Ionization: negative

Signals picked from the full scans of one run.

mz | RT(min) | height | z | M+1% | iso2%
433.918 | 1.07 | 2.1e1 | - | - | -
750.853 | 1.07 | 1.9e1 | - | - | -
216.903 | 1.09 | 1.0e2 | - | - | -
214.906 | 1.09 | 7.0e1 | - | - | -
210.906 | 1.09 | 6.4e1 | - | - | -
260.895 | 1.09 | 5.4e1 | - | - | -
360.915 | 1.09 | 4.3e1 | - | - | -
629.980 | 1.09 | 4.0e1 | - | - | -
212.902 | 1.09 | 3.6e1 | - | - | -
559.932 | 1.09 | 1.9e1 | - | - | -
142.998 | 1.09 | 1.9e1 | - | - | -
213.903 | 1.11 | 6.8e1 | - | - | -
214.902 | 1.11 | 6.3e1 | - | - | -
215.905 | 1.11 | 4.1e1 | - | - | -
212.905 | 1.11 | 4.1e1 | - | - | -
218.905 | 1.11 | 3.9e1 | - | - | -
392.915 | 1.11 | 3.4e1 | - | - | -
262.933 | 1.11 | 3.0e1 | - | - | -
450.835 | 1.11 | 2.7e1 | - | - | -
406.790 | 1.11 | 2.1e1 | - | - | -
322.956 | 1.12 | 8.1e1 | - | - | -
159.893 | 1.12 | 3.0e1 | - | - | -
732.905 | 1.12 | 1.9e1 | - | - | -
408.791 | 1.14 | 2.0e1 | - | - | -
112.988 | 1.19 | 3.0e1 | - | - | -
667.976 | 1.19 | 1.8e1 | - | - | -
250.944 | 1.22 | 2.6e1 | - | - | -
341.112 | 1.22 | 1.9e1 | - | - | -
146.898 | 1.24 | 2.2e1 | - | - | -
159.895 | 1.26 | 4.5e1 | - | - | -
424.027 | 1.28 | 6.5e2 | - | - | -
422.024 | 1.29 | 1.5e3 | - | - | -
337.078 | 1.33 | 4.6e1 | - | - | -
156.893 | 1.33 | 4.1e1 | - | - | -
246.939 | 1.33 | 3.2e1 | - | - | -
581.991 | 1.33 | 2.5e1 | - | - | -
158.895 | 1.39 | 2.8e1 | - | - | -
164.899 | 1.41 | 2.9e1 | - | - | -
306.076 | 1.43 | 7.0e2 | 1 | 17 | -
272.088 | 1.43 | 1.7e2 | - | - | -
669.083 | 1.43 | 1.6e2 | - | - | -
254.079 | 1.43 | 7.2e1 | - | - | -
432.959 | 1.43 | 5.1e1 | - | - | -
232.952 | 1.43 | 2.9e1 | - | - | -
540.055 | 1.45 | 3.0e2 | - | - | -
361.997 | 1.45 | 1.2e2 | - | - | -
781.087 | 1.45 | 7.6e1 | - | - | -
801.036 | 1.45 | 7.6e1 | 1 | 36 | -
128.036 | 1.45 | 3.1e1 | - | - | -
799.049 | 1.46 | 1.4e2 | - | - | -
743.131 | 1.46 | 8.5e1 | - | - | -
1180.180 | 1.48 | 5.1e2 | - | - | -
438.382 | 1.48 | 1.7e2 | - | - | -
562.927 | 1.48 | 1.7e2 | - | - | -
537.969 | 1.48 | 1.0e2 | - | - | -
493.962 | 1.48 | 8.1e1 | - | - | -
438.042 | 1.50 | 2.6e3 | - | - | -
437.054 | 1.50 | 2.6e3 | - | - | -
436.367 | 1.50 | 1.4e3 | 1 | 17 | -
873.091 | 1.50 | 1.4e3 | 1 | 32 | 38
1366.067 | 1.50 | 7.9e2 | 1 | 51 | -
439.051 | 1.50 | 6.5e2 | - | - | -
911.048 | 1.50 | 5.6e2 | 1 | 32 | 41
372.042 | 1.50 | 4.9e2 | - | - | -
929.011 | 1.50 | 4.8e2 | 1 | 33 | 72
563.924 | 1.50 | 3.3e2 | 1 | 25 | 53
561.926 | 1.50 | 2.5e2 | - | - | -
437.550 | 1.50 | 2.4e2 | - | - | -
557.927 | 1.50 | 1.9e2 | - | - | -
560.927 | 1.50 | 1.8e2 | - | - | -
926.008 | 1.50 | 1.6e2 | - | - | -
559.925 | 1.50 | 1.4e2 | - | - | -
895.073 | 1.50 | 1.3e2 | - | - | -
438.556 | 1.50 | 1.2e2 | - | - | -
793.137 | 1.50 | 8.9e1 | - | - | -
1348.093 | 1.50 | 8.7e1 | - | - | -
518.003 | 1.50 | 7.8e1 | - | - | -
994.981 | 1.50 | 7.5e1 | - | - | -
530.968 | 1.50 | 6.5e1 | - | - | -
651.975 | 1.50 | 5.7e1 | - | - | -
290.986 | 1.50 | 4.7e1 | - | - | -
647.964 | 1.50 | 4.6e1 | - | - | -
968.010 | 1.50 | 3.5e1 | - | - | -
495.960 | 1.50 | 2.8e1 | - | - | -
440.047 | 1.51 | 2.4e2 | - | - | -
491.965 | 1.51 | 1.5e2 | - | - | -
554.959 | 1.51 | 1.9e1 | - | - | -
128.035 | 1.58 | 2.6e1 | - | - | -
246.936 | 1.60 | 3.1e1 | - | - | -
620.885 | 1.60 | 3.0e1 | - | - | -
404.942 | 1.62 | 1.5e2 | 1 | 25 | -
286.936 | 1.62 | 1.3e2 | - | - | -
692.885 | 1.62 | 9.4e1 | - | - | -
262.898 | 1.62 | 3.6e1 | - | - | -
259.895 | 1.62 | 3.5e1 | - | - | -
384.975 | 1.62 | 3.2e1 | - | - | -
247.939 | 1.62 | 2.6e1 | - | - | -
399.941 | 1.62 | 1.9e1 | - | - | -
402.947 | 1.63 | 3.5e2 | - | - | -
515.949 | 1.63 | 2.5e2 | - | - | -
115.003 | 1.63 | 1.8e2 | - | - | -
690.886 | 1.63 | 9.6e1 | - | - | -
445.944 | 1.63 | 8.4e1 | - | - | -
400.944 | 1.63 | 6.5e1 | - | - | -
260.897 | 1.63 | 6.3e1 | - | - | -
164.896 | 1.63 | 4.6e1 | - | - | -
400.787 | 1.63 | 2.4e1 | - | - | -
170.924 | 1.63 | 2.3e1 | - | - | -
446.939 | 1.63 | 2.2e1 | - | - | -
257.897 | 1.65 | 4.6e1 | - | - | -
250.944 | 1.65 | 4.1e1 | - | - | -
430.824 | 1.65 | 3.9e1 | - | - | -
170.920 | 1.65 | 2.4e1 | - | - | -
248.941 | 1.67 | 4.2e1 | - | - | -
304.787 | 1.75 | 2.3e1 | - | - | -
598.099 | 1.77 | 2.6e1 | - | - | -
438.031 | 1.79 | 7.0e1 | - | - | -
437.042 | 1.79 | 5.1e1 | - | - | -
763.214 | 1.84 | 8.0e1 | - | - | -
611.143 | 1.87 | 1.5e2 | 1 | 32 | -
513.146 | 1.87 | 1.1e2 | - | - | -
246.938 | 1.89 | 3.2e1 | - | - | -
250.947 | 1.89 | 3.0e1 | - | - | -
763.221 | 1.94 | 9.2e1 | - | - | -
645.193 | 1.94 | 8.2e1 | - | - | -
505.968 | 1.94 | 3.5e1 | - | - | -
577.924 | 1.94 | 1.9e1 | - | - | -
450.054 | 1.97 | 2.4e3 | - | - | -
451.063 | 1.97 | 6.1e2 | - | - | -
452.055 | 1.97 | 5.9e2 | - | - | -
548.971 | 1.97 | 5.1e1 | - | - | -
653.901 | 1.97 | 4.6e1 | - | - | -
571.939 | 1.97 | 3.0e1 | - | - | -
158.893 | 1.99 | 3.5e1 | - | - | -
144.898 | 2.01 | 1.9e1 | - | - | -
302.791 | 2.01 | 1.8e1 | - | - | -
685.181 | 2.02 | 2.0e1 | - | - | -
645.184 | 2.06 | 8.3e1 | - | - | -
306.789 | 2.06 | 2.4e1 | - | - | -
137.009 | 2.19 | 2.4e1 | - | - | -
409.006 | 2.21 | 8.2e1 | - | - | -
405.009 | 2.21 | 3.3e1 | - | - | -
248.939 | 2.26 | 3.3e1 | - | - | -
536.115 | 2.28 | 9.5e1 | - | - | -
158.893 | 2.28 | 3.8e1 | - | - | -
246.940 | 2.33 | 2.5e1 | - | - | -
305.788 | 2.35 | 2.2e1 | - | - | -
465.077 | 2.36 | 1.6e2 | - | - | -
156.895 | 2.36 | 5.7e1 | - | - | -
161.894 | 2.40 | 3.7e1 | - | - | -
146.898 | 2.40 | 2.7e1 | - | - | -
304.790 | 2.50 | 2.5e1 | - | - | -
246.937 | 2.53 | 3.0e1 | - | - | -
406.032 | 2.55 | 1.7e2 | - | - | -
477.025 | 2.57 | 5.3e1 | - | - | -
306.785 | 2.62 | 1.9e1 | - | - | -
305.786 | 2.65 | 2.3e1 | - | - | -
146.900 | 2.72 | 2.7e1 | - | - | -
161.896 | 2.76 | 4.2e1 | - | - | -
514.223 | 2.76 | 3.1e1 | - | - | -
250.941 | 2.77 | 3.2e1 | - | - | -
144.895 | 2.77 | 2.2e1 | - | - | -
160.892 | 2.79 | 7.2e1 | - | - | -
478.085 | 2.82 | 2.4e3 | - | - | -
137.009 | 2.84 | 2.0e1 | - | - | -
436.044 | 2.86 | 4.9e1 | - | - | -
158.894 | 2.86 | 3.7e1 | - | - | -
304.792 | 2.91 | 2.3e1 | - | - | -
162.893 | 2.96 | 9.8e1 | - | - | -
146.901 | 2.96 | 2.5e1 | - | - | -
164.895 | 3.01 | 5.0e1 | - | - | -
161.893 | 3.03 | 4.2e1 | - | - | -
158.892 | 3.03 | 4.0e1 | - | - | -
143.898 | 3.06 | 2.3e1 | - | - | -
421.058 | 3.08 | 2.1e3 | - | - | -
422.051 | 3.08 | 2.0e3 | - | - | -
436.045 | 3.08 | 4.5e2 | - | - | -
438.042 | 3.08 | 8.2e1 | - | - | -
522.976 | 3.08 | 2.7e1 | - | - | -
525.964 | 3.08 | 2.5e1 | - | - | -
250.948 | 3.13 | 2.9e1 | - | - | -
158.889 | 3.13 | 2.9e1 | - | - | -
285.060 | 3.16 | 6.4e2 | - | - | -
250.943 | 3.25 | 2.8e1 | - | - | -
160.894 | 3.27 | 5.8e1 | - | - | -
306.791 | 3.27 | 2.3e1 | - | - | -
305.787 | 3.27 | 2.0e1 | - | - | -
246.935 | 3.28 | 3.2e1 | - | - | -
160.891 | 3.32 | 5.2e1 | - | - | -
493.107 | 3.35 | 2.7e3 | - | - | -
494.111 | 3.35 | 2.5e3 | - | - | -
895.119 | 3.35 | 9.7e2 | - | - | -
816.166 | 3.35 | 3.9e2 | - | - | -
948.031 | 3.35 | 1.9e2 | - | - | -
481.062 | 3.35 | 7.2e1 | - | - | -
672.918 | 3.35 | 4.8e1 | - | - | -
450.060 | 3.37 | 6.4e2 | - | - | -
479.049 | 3.37 | 2.9e2 | - | - | -
951.039 | 3.37 | 2.8e2 | - | - | -
463.053 | 3.37 | 2.1e2 | 1 | 25 | -
502.977 | 3.37 | 1.7e2 | - | - | -
576.945 | 3.37 | 1.3e2 | - | - | -
548.984 | 3.37 | 1.3e2 | - | - | -
570.934 | 3.37 | 1.1e2 | - | - | -
575.941 | 3.37 | 7.4e1 | - | - | -
588.953 | 3.37 | 2.9e1 | - | - | -
551.995 | 3.37 | 2.1e1 | - | - | -
448.061 | 3.38 | 1.8e3 | - | - | -
385.116 | 3.40 | 5.1e1 | - | - | -
305.789 | 3.49 | 2.1e1 | - | - | -
248.941 | 3.52 | 3.3e1 | - | - | -
755.205 | 3.54 | 5.4e2 | - | - | -
137.009 | 3.55 | 1.9e1 | - | - | -
308.785 | 3.59 | 1.9e1 | - | - | -
250.945 | 3.61 | 3.1e1 | - | - | -
508.103 | 3.66 | 9.7e1 | - | - | -
144.897 | 3.66 | 2.0e1 | - | - | -
140.900 | 3.67 | 1.9e1 | - | - | -
739.212 | 3.72 | 2.1e4 | 1 | 41 | 8
841.140 | 3.72 | 8.6e2 | 1 | 40 | 50
885.103 | 3.72 | 4.4e2 | - | - | -
883.112 | 3.72 | 3.2e2 | - | - | -
887.118 | 3.72 | 2.6e2 | - | - | -
884.104 | 3.72 | 2.6e2 | - | - | -
839.139 | 3.72 | 2.4e2 | - | - | -
879.106 | 3.72 | 2.0e2 | - | - | -
795.137 | 3.72 | 1.7e2 | - | - | -
834.132 | 3.72 | 1.6e2 | - | - | -
1153.304 | 3.72 | 2.9e1 | - | - | -
434.060 | 3.76 | 1.5e3 | - | - | -
450.057 | 3.76 | 4.0e2 | - | - | -
436.060 | 3.76 | 3.1e2 | - | - | -
385.113 | 3.79 | 1.0e3 | - | - | -
1341.354 | 3.79 | 6.2e1 | - | - | -
525.004 | 3.79 | 4.8e1 | - | - | -
146.898 | 3.81 | 2.9e1 | - | - | -
305.787 | 3.83 | 2.0e1 | - | - | -
468.152 | 3.84 | 2.5e2 | - | - | -
231.067 | 3.86 | 6.4e2 | - | - | -
116.928 | 3.88 | 1.8e1 | - | - | -
478.067 | 3.89 | 8.7e2 | - | - | -
873.166 | 3.89 | 2.8e2 | - | - | -
509.054 | 3.89 | 2.0e2 | - | - | -
598.936 | 3.89 | 2.2e1 | - | - | -
477.063 | 3.91 | 1.5e3 | - | - | -
551.175 | 3.91 | 9.4e1 | - | - | -
385.116 | 3.93 | 2.6e2 | 1 | 21 | -
609.145 | 3.96 | 4.7e2 | - | - | -
681.240 | 3.96 | 3.5e2 | - | - | -
727.248 | 3.96 | 7.0e1 | - | - | -
158.893 | 3.96 | 3.5e1 | - | - | -
431.193 | 3.98 | 3.4e2 | - | - | -
162.893 | 3.98 | 9.0e1 | - | - | -
879.340 | 4.00 | 3.5e1 | - | - | -
137.011 | 4.00 | 2.2e1 | - | - | -
146.901 | 4.01 | 3.2e1 | - | - | -
246.940 | 4.01 | 2.8e1 | - | - | -
161.893 | 4.03 | 4.8e1 | - | - | -
146.898 | 4.10 | 3.0e1 | - | - | -
1341.352 | 4.12 | 1.6e2 | - | - | -
648.166 | 4.13 | 1.3e2 | 2 | 67 | -
172.098 | 4.13 | 9.7e1 | - | - | -
1359.354 | 4.13 | 5.8e1 | 1 | 68 | -
657.170 | 4.13 | 2.3e1 | - | - | -
1343.345 | 4.15 | 6.2e1 | - | - | -
209.043 | 4.17 | 6.3e2 | - | - | -
133.012 | 4.17 | 3.9e2 | - | - | -
325.056 | 4.17 | 3.4e2 | - | - | -
705.037 | 4.17 | 1.3e2 | - | - | -
115.005 | 4.17 | 5.3e1 | - | - | -
468.948 | 4.17 | 4.8e1 | - | - | -
152.047 | 4.17 | 2.7e1 | - | - | -
551.182 | 4.18 | 2.5e1 | - | - | -
143.900 | 4.18 | 2.5e1 | - | - | -
250.940 | 4.22 | 2.2e1 | - | - | -
1187.317 | 4.23 | 9.5e2 | - | - | -
402.091 | 4.23 | 3.8e2 | - | - | -
739.046 | 4.23 | 3.1e2 | 1 | 30 | -
734.067 | 4.23 | 1.2e2 | - | - | -
799.001 | 4.23 | 4.0e1 | - | - | -
593.151 | 4.25 | 1.3e4 | 1 | 21 | -
741.070 | 4.25 | 3.6e2 | 1 | 41 | 33
736.048 | 4.25 | 1.9e2 | - | - | -
733.047 | 4.25 | 1.5e2 | - | - | -
797.002 | 4.25 | 5.3e1 | - | - | -
725.192 | 4.30 | 2.8e1 | - | - | -
825.249 | 4.34 | 2.0e2 | - | - | -
739.211 | 4.34 | 1.1e2 | - | - | -
431.194 | 4.34 | 5.8e1 | - | - | -
248.939 | 4.35 | 2.8e1 | - | - | -
246.934 | 4.37 | 2.1e1 | - | - | -
142.897 | 4.37 | 1.8e1 | - | - | -
140.899 | 4.40 | 2.0e1 | - | - | -
679.144 | 4.42 | 3.1e1 | - | - | -
305.787 | 4.42 | 2.1e1 | - | - | -
304.789 | 4.44 | 2.2e1 | - | - | -
250.943 | 4.47 | 2.6e1 | - | - | -
448.076 | 4.51 | 4.0e2 | - | - | -
464.071 | 4.51 | 2.6e2 | - | - | -
144.898 | 4.51 | 2.6e1 | - | - | -
137.009 | 4.51 | 2.3e1 | - | - | -
431.193 | 4.52 | 2.6e2 | - | - | -
160.893 | 4.54 | 6.9e1 | - | - | -
733.050 | 4.57 | 2.4e1 | - | - | -
577.157 | 4.59 | 2.1e4 | 1 | 20 | -
725.079 | 4.59 | 6.6e2 | 1 | 25 | 35
679.085 | 4.59 | 5.6e2 | - | - | -
723.051 | 4.59 | 5.5e2 | - | - | -
577.536 | 4.59 | 4.4e2 | - | - | -
721.050 | 4.59 | 3.8e2 | - | - | -
720.052 | 4.59 | 3.6e2 | - | - | -
722.056 | 4.59 | 3.4e2 | - | - | -
580.171 | 4.59 | 3.0e2 | - | - | -
681.082 | 4.59 | 2.9e2 | - | - | -
717.053 | 4.59 | 2.8e2 | - | - | -
719.055 | 4.59 | 2.3e2 | - | - | -
676.077 | 4.59 | 1.5e2 | - | - | -
718.069 | 4.59 | 1.5e2 | - | - | -
809.089 | 4.59 | 7.2e1 | - | - | -
783.010 | 4.59 | 4.5e1 | - | - | -
822.972 | 4.61 | 4.8e1 | - | - | -
565.195 | 4.63 | 1.3e2 | - | - | -
158.893 | 4.63 | 4.1e1 | - | - | -
521.202 | 4.66 | 2.0e2 | - | - | -
717.275 | 4.68 | 9.4e1 | 1 | 42 | -
250.941 | 4.68 | 2.8e1 | - | - | -
248.942 | 4.69 | 3.0e1 | - | - | -
585.195 | 4.74 | 2.1e1 | - | - | -
146.899 | 4.76 | 3.3e1 | - | - | -
389.122 | 4.78 | 3.5e2 | 1 | 17 | -
304.787 | 4.78 | 2.0e1 | - | - | -
761.273 | 4.78 | 1.8e1 | - | - | -
701.213 | 4.80 | 4.9e1 | - | - | -
650.184 | 4.81 | 3.4e1 | - | - | -
751.064 | 4.85 | 3.5e1 | - | - | -
679.154 | 4.86 | 4.3e3 | 1 | 34 | -
677.137 | 4.86 | 2.3e3 | 1 | 37 | -
735.074 | 4.86 | 1.9e3 | 1 | 37 | 48
1075.157 | 4.86 | 1.5e3 | 1 | 48 | 50
340.078 | 4.86 | 1.4e3 | - | - | -
223.525 | 4.86 | 1.0e3 | - | - | -
224.068 | 4.86 | 9.7e2 | - | - | -
732.066 | 4.86 | 9.5e2 | 1 | 73 | 28
805.035 | 4.86 | 9.1e2 | 1 | 70 | -
804.032 | 4.86 | 6.6e2 | - | - | -
801.035 | 4.86 | 4.9e2 | 1 | 42 | 95
809.037 | 4.86 | 4.5e2 | - | - | -
808.036 | 4.86 | 3.8e2 | - | - | -
438.999 | 4.86 | 3.6e2 | - | - | -
225.064 | 4.86 | 3.4e2 | - | - | -
728.072 | 4.86 | 3.3e2 | 1 | 46 | 48
1073.146 | 4.86 | 3.2e2 | 1 | 62 | -
1079.159 | 4.86 | 2.4e2 | - | - | -
739.069 | 4.86 | 2.1e2 | 1 | 40 | 28
517.141 | 4.86 | 1.9e2 | 1 | 30 | -
711.144 | 4.86 | 1.9e2 | - | - | -
239.059 | 4.86 | 1.8e2 | - | - | -
1068.155 | 4.86 | 1.4e2 | 1 | 64 | -
338.066 | 4.86 | 1.4e2 | - | - | -
222.053 | 4.86 | 1.4e2 | - | - | -
484.967 | 4.86 | 1.4e2 | - | - | -
207.029 | 4.86 | 1.1e2 | - | - | -
238.050 | 4.86 | 1.1e2 | - | - | -
1200.057 | 4.86 | 1.0e2 | - | - | -
1202.040 | 4.86 | 9.4e1 | - | - | -
208.038 | 4.86 | 9.2e1 | - | - | -
512.959 | 4.86 | 8.7e1 | 1 | 33 | 55
703.120 | 4.86 | 8.3e1 | - | - | -
163.040 | 4.86 | 6.8e1 | - | - | -
1081.175 | 4.86 | 5.8e1 | - | - | -
486.973 | 4.86 | 5.1e1 | - | - | -
1072.145 | 4.86 | 4.6e1 | - | - | -
1543.120 | 4.86 | 4.6e1 | - | - | -
799.026 | 4.86 | 3.1e1 | - | - | -
178.062 | 4.86 | 2.8e1 | - | - | -
753.055 | 4.86 | 2.3e1 | - | - | -
187.893 | 4.86 | 2.0e1 | - | - | -
701.140 | 4.88 | 1.7e2 | - | - | -
649.178 | 4.88 | 1.7e2 | - | - | -
427.105 | 4.88 | 1.3e2 | - | - | -
893.076 | 4.88 | 1.3e2 | 1 | 35 | -
1473.152 | 4.88 | 1.1e2 | - | - | -
481.963 | 4.88 | 8.9e1 | - | - | -
1205.033 | 4.88 | 7.2e1 | - | - | -
1197.045 | 4.88 | 6.7e1 | - | - | -
478.968 | 4.88 | 6.7e1 | - | - | -
479.997 | 4.88 | 5.4e1 | - | - | -
193.051 | 4.88 | 4.8e1 | - | - | -
506.962 | 4.88 | 4.4e1 | - | - | -
216.906 | 4.88 | 2.2e1 | - | - | -
749.058 | 4.88 | 2.2e1 | - | - | -
872.961 | 4.88 | 2.1e1 | - | - | -
750.053 | 4.88 | 1.8e1 | - | - | -
441.000 | 4.90 | 1.8e2 | - | - | -
836.997 | 4.90 | 8.0e1 | - | - | -
877.962 | 4.90 | 5.0e1 | - | - | -
480.976 | 4.90 | 4.8e1 | - | - | -
879.964 | 4.90 | 4.8e1 | - | - | -
874.965 | 4.90 | 4.4e1 | - | - | -
1134.063 | 4.90 | 4.3e1 | - | - | -
